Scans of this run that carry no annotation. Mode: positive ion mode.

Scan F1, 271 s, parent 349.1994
81.070: 16
85.065: 12
93.071: 10
95.051: 10
95.086: 18
99.045: 15
99.081: 14
107.086: 17
109.065: 12
109.101: 11
111.081: 9
119.086: 12
121.102: 12
123.081: 11
125.096: 14
133.101: 12
135.082: 10
145.101: 9
149.098: 11
151.114: 8
153.093: 7
155.072: 8
163.112: 8
165.093: 8
165.130: 7
245.073: 9
333.211: 13
349.199: 100

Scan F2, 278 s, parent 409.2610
81.071: 12
83.050: 8
93.070: 12
95.051: 9
95.086: 16
97.066: 11
99.044: 18
99.081: 7
107.086: 16
109.065: 10
109.102: 10
119.087: 8
121.103: 9
123.044: 9
123.081: 14
125.096: 12
127.113: 9
133.103: 9
135.082: 7
137.098: 7
145.101: 8
147.117: 7
149.098: 9
155.107: 7
205.123: 8
223.133: 9
257.049: 10
409.258: 100

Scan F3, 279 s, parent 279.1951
81.071: 84
83.050: 25
83.086: 24
91.056: 31
93.070: 64
95.086: 100
97.102: 29
99.081: 31
105.070: 42
107.086: 66
109.065: 45
109.102: 66
111.081: 25
111.118: 35
119.087: 30
121.102: 76
123.117: 29
125.060: 58
127.112: 38
133.065: 51
133.103: 33
135.082: 25
135.117: 42
147.119: 32
149.026: 49
149.133: 30
151.114: 25
261.186: 28

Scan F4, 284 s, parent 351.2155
81.070: 12
85.065: 7
93.070: 17
95.051: 7
95.086: 16
97.065: 7
99.044: 10
99.081: 9
105.072: 7
107.086: 15
109.065: 10
109.102: 14
119.087: 13
121.103: 13
123.081: 11
125.096: 13
133.102: 12
135.082: 8
137.096: 7
147.117: 8
149.096: 8
151.114: 8
153.093: 8
159.117: 7
167.107: 7
291.199: 7
333.205: 9
351.214: 100

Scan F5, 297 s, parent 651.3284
79.055: 35
81.071: 69
83.086: 36
89.060: 47
93.070: 61
95.051: 39
95.087: 66
97.066: 35
97.102: 64
105.070: 42
107.086: 100
109.065: 49
109.101: 70
119.086: 40
121.101: 52
123.081: 52
125.096: 89
133.101: 52
135.081: 39
135.117: 42
145.101: 37
149.098: 49
163.114: 45
184.073: 88
189.115: 58
223.136: 43
227.131: 85
335.189: 38

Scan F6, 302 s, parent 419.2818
81.070: 4
85.065: 2
93.070: 4
95.050: 4
95.086: 5
105.034: 10
105.070: 2
107.086: 4
109.065: 2
109.101: 4
111.081: 2
119.086: 3
121.101: 3
123.008: 2
123.080: 2
125.096: 3
133.101: 3
135.080: 2
141.018: 9
149.060: 100
150.063: 9
159.029: 7
169.013: 7
187.024: 16
215.019: 5
251.126: 2
401.267: 3
419.280: 94

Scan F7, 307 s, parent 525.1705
81.070: 64
83.050: 36
83.086: 43
93.070: 65
95.050: 40
95.086: 84
97.102: 43
99.044: 78
105.070: 41
107.086: 87
109.066: 46
109.101: 87
111.082: 36
119.086: 55
121.103: 50
123.081: 47
125.096: 100
127.112: 53
133.101: 47
135.080: 41
135.117: 38
143.107: 36
145.101: 35
147.117: 40
149.096: 47
155.109: 36
157.086: 41
163.112: 38

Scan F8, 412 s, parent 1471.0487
89.061: 3
112.088: 2
142.121: 3
148.044: 2
297.737: 2
302.713: 3
309.283: 10
359.024: 3
365.157: 2
484.306: 3
734.349: 3
903.526: 5
1185.772: 47
1186.773: 68
1187.771: 28
1403.880: 4
1471.043: 100

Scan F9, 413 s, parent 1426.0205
87.045: 2
89.060: 8
133.086: 3
309.278: 13
310.284: 8
496.746: 2
859.490: 3
890.562: 2
1141.744: 73
1142.001: 3
1142.743: 56
1143.757: 7
1178.097: 2
1426.016: 100

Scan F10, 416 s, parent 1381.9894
83.086: 1
84.040: 1
89.061: 4
122.907: 1
133.087: 4
227.153: 1
309.279: 9
310.284: 6
311.287: 4
358.958: 1
445.530: 1
720.497: 1
739.747: 1
755.928: 1
815.460: 9
816.462: 2
1097.716: 82
1098.720: 49
1099.721: 5
1381.989: 100

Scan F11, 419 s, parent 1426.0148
89.060: 8
121.879: 2
133.086: 4
159.116: 2
309.278: 13
310.285: 4
311.290: 2
348.994: 2
459.489: 2
566.218: 2
788.392: 2
859.481: 4
1115.278: 3
1141.744: 86
1142.745: 58
1143.750: 3
1426.018: 100

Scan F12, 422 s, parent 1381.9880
89.061: 6
91.923: 2
133.087: 2
136.993: 2
207.991: 2
309.279: 15
310.284: 8
442.697: 2
454.337: 2
538.211: 2
815.467: 7
816.472: 2
1094.319: 2
1097.717: 85
1098.721: 43
1098.949: 2
1099.719: 6
1381.992: 100

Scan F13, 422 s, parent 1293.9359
83.086: 1
85.077: 1
87.045: 3
89.060: 8
95.086: 1
109.102: 1
133.085: 6
265.255: 1
309.279: 17
310.282: 6
311.289: 3
674.615: 3
727.406: 7
728.415: 1
877.740: 1
1009.663: 74
1010.667: 42
1010.883: 1
1011.666: 6
1293.935: 100

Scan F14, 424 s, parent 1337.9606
80.969: 1
81.071: 1
83.087: 1
85.076: 1
87.045: 1
89.061: 5
95.087: 1
97.102: 1
101.996: 1
133.087: 4
200.773: 1
251.215: 1
309.278: 12
310.284: 5
311.289: 1
312.293: 1
333.382: 1
393.004: 1
729.886: 1
730.075: 1
771.441: 5
1053.690: 67
1054.692: 40
1055.714: 3
1337.962: 100

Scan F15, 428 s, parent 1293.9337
82.974: 1
83.086: 2
87.045: 5
89.060: 17
93.071: 1
95.086: 2
97.102: 2
101.055: 1
109.102: 2
133.087: 8
177.114: 2
254.735: 1
309.279: 36
310.281: 9
311.289: 2
343.889: 1
727.420: 5
817.414: 1
1009.664: 62
1010.666: 32
1011.678: 5
1293.938: 100

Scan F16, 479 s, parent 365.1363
90.977: 99
127.867: 6
149.109: 6
220.939: 26
268.313: 7
310.848: 7
338.806: 9
343.885: 7
365.137: 100

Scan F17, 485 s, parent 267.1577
81.071: 7
95.087: 4
99.046: 15
107.087: 5
109.066: 6
121.066: 5
121.102: 5
123.082: 7
125.062: 5
127.129: 4
135.118: 4
189.129: 6
209.118: 6
215.898: 5
216.891: 52
220.888: 6
220.910: 22
221.910: 4
231.140: 6
234.901: 36
243.893: 5
244.885: 100
245.890: 7
249.151: 9
267.161: 86

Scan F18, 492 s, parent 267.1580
81.071: 4
83.086: 6
84.961: 4
89.061: 4
95.087: 4
99.046: 6
107.087: 6
123.081: 5
125.061: 5
135.081: 5
141.093: 5
147.118: 4
149.098: 6
191.110: 4
206.910: 5
209.120: 4
216.891: 47
217.893: 5
220.909: 9
231.140: 5
234.901: 28
244.886: 89
249.149: 11
267.161: 100

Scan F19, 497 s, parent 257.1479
89.061: 3
137.061: 2
140.068: 100
141.073: 3
152.901: 2
197.893: 6
215.903: 4
217.962: 5
234.956: 13
251.930: 3
253.884: 15
257.150: 14

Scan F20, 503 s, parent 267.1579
81.071: 7
89.061: 8
95.087: 9
97.102: 5
99.045: 9
109.066: 5
109.102: 7
123.057: 5
123.082: 7
173.098: 6
188.899: 6
203.144: 6
209.120: 17
215.898: 5
216.891: 53
220.908: 7
234.902: 43
244.886: 100
249.152: 17
267.156: 96

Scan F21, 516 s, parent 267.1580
89.061: 7
95.050: 4
95.087: 9
99.045: 17
101.061: 4
107.086: 4
109.066: 5
111.082: 7
125.061: 5
139.112: 4
149.098: 6
165.093: 4
167.108: 5
188.898: 6
205.987: 4
209.120: 15
215.896: 5
216.891: 45
234.902: 29
244.886: 71
245.888: 9
249.149: 9
256.945: 5
267.156: 100

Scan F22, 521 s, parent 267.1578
75.031: 3
81.071: 3
85.066: 4
99.045: 6
101.061: 6
109.066: 4
109.102: 6
123.082: 5
125.061: 5
149.098: 6
171.103: 4
173.098: 4
189.129: 6
191.107: 4
209.120: 14
216.891: 35
231.140: 6
234.905: 21
243.892: 6
244.886: 49
249.151: 15
267.157: 100

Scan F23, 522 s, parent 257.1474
75.901: 2
76.051: 2
81.071: 2
84.961: 2
95.087: 2
100.005: 2
109.103: 3
140.068: 100
141.073: 8
194.946: 4
197.892: 3
207.879: 2
215.923: 2
217.962: 2
234.951: 16
253.883: 3
257.150: 11

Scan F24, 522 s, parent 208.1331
84.961: 15
87.045: 5
93.071: 15
99.045: 14
105.071: 6
107.050: 12
107.087: 6
109.066: 5
121.066: 14
121.102: 8
123.081: 12
133.103: 12
149.060: 100
149.098: 16
149.134: 5
150.065: 7
151.041: 6
151.113: 7
174.987: 16
177.055: 25
184.969: 81
185.928: 22
191.072: 6
191.108: 7
191.144: 7
192.104: 19
203.938: 71
208.136: 74

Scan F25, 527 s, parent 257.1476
81.071: 2
84.961: 3
117.907: 2
122.876: 2
125.097: 2
140.068: 100
141.073: 3
194.947: 2
197.893: 3
215.903: 2
217.963: 3
234.952: 17
235.873: 2
253.883: 3
257.150: 4

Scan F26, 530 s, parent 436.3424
111.893: 3
116.028: 3
140.070: 4
149.023: 100
150.028: 10
167.036: 16
249.876: 3

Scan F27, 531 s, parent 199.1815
81.071: 7
83.087: 8
88.969: 19
95.051: 10
97.009: 4
97.066: 4
100.076: 19
106.994: 11
111.082: 7
114.974: 9
125.003: 22
125.963: 12
128.952: 100
135.946: 34
140.047: 24
146.961: 73
153.958: 22
155.072: 7
155.977: 15
158.005: 12
158.961: 39
176.016: 8
176.974: 9
176.983: 12
177.956: 14
181.088: 8
194.944: 30
199.181: 26

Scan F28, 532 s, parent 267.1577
81.071: 5
85.986: 4
89.061: 8
93.071: 4
95.087: 18
97.066: 8
99.045: 11
107.087: 6
123.081: 8
127.077: 5
149.098: 5
191.110: 6
209.118: 6
216.895: 28
217.892: 5
220.908: 6
231.141: 9
234.905: 17
243.895: 5
244.886: 66
245.889: 5
249.150: 7
267.157: 100

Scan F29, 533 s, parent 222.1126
89.061: 10
91.056: 18
93.071: 19
99.045: 8
107.087: 5
113.964: 42
119.051: 36
121.066: 9
131.976: 11
132.960: 10
133.087: 7
137.966: 8
141.961: 29
155.975: 80
156.983: 33
159.972: 31
163.041: 22
163.078: 5
163.114: 10
165.057: 25
174.995: 16
176.983: 9
177.956: 53
178.125: 33
184.076: 6
200.020: 20
200.973: 79
222.116: 100

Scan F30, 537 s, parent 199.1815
83.087: 5
88.969: 18
90.949: 11
95.051: 15
100.076: 23
106.993: 11
107.952: 13
114.973: 8
125.003: 31
125.962: 10
128.951: 100
131.976: 9
135.945: 38
140.047: 32
146.961: 73
153.958: 31
155.072: 5
155.975: 18
158.005: 14
158.964: 39
176.016: 12
176.973: 8
176.984: 15
177.956: 17
181.088: 9
194.944: 43
195.946: 5
199.180: 34

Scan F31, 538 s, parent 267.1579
89.061: 6
93.071: 6
95.087: 9
99.045: 7
105.072: 5
107.087: 7
121.102: 6
136.063: 6
190.041: 5
204.004: 5
209.121: 8
216.891: 40
234.265: 5
234.905: 22
243.891: 5
244.886: 73
245.890: 8
249.151: 7
267.161: 100

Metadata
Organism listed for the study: Homo sapiens
Instrument: Q Exactive
Preparation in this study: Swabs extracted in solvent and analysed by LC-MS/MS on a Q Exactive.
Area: passenger
Material: car surface swab
Data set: MS Group 3 through 3
